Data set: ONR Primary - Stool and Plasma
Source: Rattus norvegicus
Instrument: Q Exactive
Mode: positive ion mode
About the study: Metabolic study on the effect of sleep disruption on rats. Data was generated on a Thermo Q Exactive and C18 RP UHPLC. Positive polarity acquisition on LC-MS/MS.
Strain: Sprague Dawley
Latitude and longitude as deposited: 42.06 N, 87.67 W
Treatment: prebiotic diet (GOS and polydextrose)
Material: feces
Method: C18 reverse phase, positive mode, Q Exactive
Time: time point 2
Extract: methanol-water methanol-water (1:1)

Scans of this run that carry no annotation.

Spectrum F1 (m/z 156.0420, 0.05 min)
{"mz_values": [72.9377, 73.9380, 74.0969, 90.9481, 106.0301, 108.9585, 112.0526, 113.9637, 114.9652, 118.9430, 130.0630, 131.9741, 132.9761, 156.0420],
 "intensity_values": [300, 19, 169, 165, 18, 52, 18, 427, 20, 19, 112, 257, 35, 999]}

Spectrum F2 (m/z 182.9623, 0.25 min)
{"mz_values": [69.0341, 105.0034, 116.9883, 134.9988, 135.9996, 144.9830, 153.0094, 154.0101, 162.9937, 163.9945, 168.0371, 172.9775, 176.0250, 177.0425],
 "intensity_values": [49, 44, 35, 765, 88, 55, 609, 71, 999, 129, 29, 95, 30, 35]}

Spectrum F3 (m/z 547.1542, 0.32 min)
{"mz_values": [158.9961, 173.0123, 177.0071, 185.0126, 191.0222, 203.0225, 221.0330, 239.0443, 251.0438, 293.0537, 311.0646, 312.0679, 334.0810, 547.1558],
 "intensity_values": [43, 32, 51, 83, 36, 50, 62, 30, 46, 488, 999, 51, 53, 274]}

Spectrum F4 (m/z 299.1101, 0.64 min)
{"mz_values": [70.0658, 84.0812, 86.0969, 91.8988, 109.0080, 229.1017, 262.1049, 299.1103],
 "intensity_values": [132, 152, 86, 69, 63, 68, 82, 999]}

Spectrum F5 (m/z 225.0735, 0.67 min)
{"mz_values": [72.0814, 84.0448, 84.0811, 86.0969, 101.0602, 122.0966, 124.0955, 152.0700, 165.1019, 166.0181, 180.0654, 194.0737, 197.1295, 225.0731],
 "intensity_values": [35, 55, 81, 111, 75, 71, 43, 42, 41, 38, 59, 38, 39, 999]}

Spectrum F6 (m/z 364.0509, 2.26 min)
{"mz_values": [70.0658, 84.0811, 86.0970, 89.9729, 93.1135, 95.1170, 215.1383, 230.0110, 230.0353, 286.0371, 305.1576, 316.0485, 364.0505],
 "intensity_values": [375, 192, 347, 140, 142, 149, 211, 276, 156, 318, 515, 338, 999]}

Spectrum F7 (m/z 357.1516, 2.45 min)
{"mz_values": [70.0658, 72.0814, 84.0816, 86.0967, 95.0861, 110.0718, 129.1020, 256.0504, 291.8885, 357.1517],
 "intensity_values": [139, 85, 95, 114, 70, 77, 95, 63, 71, 999]}

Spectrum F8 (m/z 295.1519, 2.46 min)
{"mz_values": [72.0812, 81.0711, 84.0814, 86.0971, 112.0761, 113.0849, 120.0809, 136.0755, 158.0805, 213.1644, 260.1620, 277.1401, 278.1739, 295.1500],
 "intensity_values": [78, 58, 159, 105, 126, 53, 79, 169, 121, 123, 66, 118, 73, 999]}

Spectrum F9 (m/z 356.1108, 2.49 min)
{"mz_values": [70.0656, 84.0446, 84.0813, 86.0970, 86.8722, 114.0662, 336.3773, 343.0702, 356.1089],
 "intensity_values": [114, 73, 169, 232, 69, 91, 79, 80, 999]}

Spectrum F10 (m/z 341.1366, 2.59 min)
{"mz_values": [58.0659, 70.0659, 72.0812, 84.0814, 129.1025, 141.0662, 226.9155, 265.0859, 269.0730, 295.1103, 297.1122, 341.1339],
 "intensity_values": [194, 103, 68, 184, 79, 146, 72, 170, 73, 72, 265, 999]}

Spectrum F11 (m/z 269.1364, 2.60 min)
{"mz_values": [81.0705, 93.0705, 95.0858, 105.0703, 107.0860, 114.1443, 121.1012, 169.1003, 185.1328, 191.1073, 235.1123, 251.1801, 254.0773, 269.1356],
 "intensity_values": [70, 53, 86, 68, 50, 54, 57, 58, 51, 76, 64, 78, 55, 999]}

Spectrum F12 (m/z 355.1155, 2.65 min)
{"mz_values": [70.0657, 72.0814, 86.0971, 164.8115, 196.1442, 236.7949, 355.1149],
 "intensity_values": [63, 92, 138, 54, 192, 59, 999]}

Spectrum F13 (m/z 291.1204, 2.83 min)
{"mz_values": [70.0657, 107.0494, 123.0805, 135.0804, 162.1839, 168.1017, 194.8529, 229.1580, 230.8976, 242.1446, 247.1325, 257.1532, 275.1276, 275.1616],
 "intensity_values": [353, 365, 379, 442, 379, 683, 367, 999, 352, 344, 479, 453, 643, 627]}

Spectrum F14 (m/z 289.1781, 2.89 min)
{"mz_values": [86.0967, 91.0550, 95.0861, 107.0859, 119.0857, 120.0807, 140.8342, 193.1206, 210.1512, 235.1442, 243.1371, 253.1947, 271.2057, 289.1784],
 "intensity_values": [545, 530, 394, 511, 405, 695, 426, 427, 611, 569, 593, 493, 954, 999]}

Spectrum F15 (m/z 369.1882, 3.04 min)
{"mz_values": [56.9128, 70.0660, 72.0812, 84.0816, 103.1100, 135.1187, 277.1399, 288.1961, 289.2042, 324.1642, 326.0976, 369.1877],
 "intensity_values": [37, 72, 54, 61, 46, 55, 102, 122, 63, 117, 105, 999]}

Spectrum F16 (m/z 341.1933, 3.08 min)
{"mz_values": [60.0064, 81.0701, 84.0814, 86.0969, 148.0041, 151.0231, 205.7653, 208.0291, 274.3425, 341.1937],
 "intensity_values": [49, 73, 57, 67, 154, 58, 55, 66, 57, 999]}

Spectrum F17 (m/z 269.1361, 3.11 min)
{"mz_values": [95.0859, 119.0855, 121.1012, 145.1012, 157.1019, 169.1007, 187.1117, 205.1216, 211.1487, 223.1475, 251.1280, 251.1792, 252.1589, 269.1354],
 "intensity_values": [69, 123, 82, 87, 94, 62, 72, 64, 80, 55, 63, 72, 58, 999]}

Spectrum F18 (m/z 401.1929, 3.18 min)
{"mz_values": [72.0813, 73.9559, 86.0967, 120.0811, 138.1497, 162.9059, 195.1996, 281.1362, 332.2818, 401.1913],
 "intensity_values": [43, 37, 33, 29, 31, 28, 29, 34, 33, 999]}

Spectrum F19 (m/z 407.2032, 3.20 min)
{"mz_values": [86.0968, 120.0812, 131.0694, 202.0832, 320.6808, 389.1952, 407.2023],
 "intensity_values": [68, 81, 47, 75, 60, 162, 999]}

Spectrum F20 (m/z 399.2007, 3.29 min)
{"mz_values": [51.0307, 70.0657, 81.0703, 173.1334, 267.2635, 345.9151, 399.1979],
 "intensity_values": [44, 50, 48, 63, 61, 57, 999]}

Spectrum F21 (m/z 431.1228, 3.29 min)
{"mz_values": [83.0276, 86.0970, 95.0867, 105.9208, 120.1204, 143.0980, 224.0655, 225.0691, 288.3537, 349.1488, 350.9528, 417.0758, 431.1212],
 "intensity_values": [45, 176, 46, 42, 46, 45, 999, 73, 48, 321, 42, 54, 71]}

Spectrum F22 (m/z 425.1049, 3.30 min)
{"mz_values": [86.0968, 180.1013, 219.9602, 236.0595, 254.0700, 272.0817, 343.1326, 361.1426, 362.1473, 379.1089, 379.1523, 380.1596, 388.2810, 399.3799],
 "intensity_values": [75, 86, 81, 148, 796, 158, 190, 999, 109, 63, 396, 145, 76, 78]}

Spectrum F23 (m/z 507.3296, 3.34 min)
{"mz_values": [54.9441, 68.9070, 72.0814, 86.0969, 223.7391, 333.7003, 507.3300],
 "intensity_values": [42, 55, 51, 62, 55, 59, 999]}

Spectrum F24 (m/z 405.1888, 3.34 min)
{"mz_values": [94.8708, 149.0959, 211.8647, 239.0825, 387.1784, 405.1846],
 "intensity_values": [59, 71, 75, 64, 180, 999]}

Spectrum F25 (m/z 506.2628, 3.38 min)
{"mz_values": [62.0865, 86.0967, 180.1022, 251.1143, 506.2606],
 "intensity_values": [18, 30, 34, 27, 999]}

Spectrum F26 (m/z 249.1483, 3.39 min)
{"mz_values": [81.0705, 93.0706, 107.0861, 119.0860, 121.1013, 147.0810, 161.0962, 175.1117, 185.1323, 203.1073, 203.1431, 221.1171, 231.1390, 249.1471],
 "intensity_values": [131, 112, 110, 162, 76, 88, 80, 231, 102, 102, 397, 100, 92, 999]}

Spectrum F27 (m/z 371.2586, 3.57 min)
{"mz_values": [93.0706, 95.0860, 105.0704, 107.0860, 145.1013, 157.1013, 159.1169, 197.1330, 211.1480, 253.1951, 270.1971, 335.2363, 353.2473, 371.2541],
 "intensity_values": [156, 145, 131, 158, 203, 161, 285, 154, 185, 134, 131, 307, 881, 999]}

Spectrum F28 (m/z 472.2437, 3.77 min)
{"mz_values": [124.0756, 168.0653, 180.1017, 181.1050, 303.1698, 304.1727, 347.1597, 348.1629, 472.2440],
 "intensity_values": [59, 56, 999, 49, 283, 25, 300, 29, 31]}

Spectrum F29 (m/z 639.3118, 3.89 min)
{"mz_values": [140.0682, 159.8725, 212.0656, 224.0653, 345.1538, 346.1595, 389.1456, 436.4457, 470.2374, 514.2286, 639.3112],
 "intensity_values": [122, 79, 541, 689, 999, 131, 674, 76, 265, 537, 197]}

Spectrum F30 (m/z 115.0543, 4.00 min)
{"mz_values": [55.9352, 56.9655, 69.0706, 70.0657, 72.0813, 72.9378, 73.9382, 74.9383, 90.9481, 91.9488, 91.9996, 92.9484, 108.9586, 115.0544],
 "intensity_values": [178, 66, 60, 71, 45, 999, 89, 149, 584, 38, 29, 77, 175, 913]}
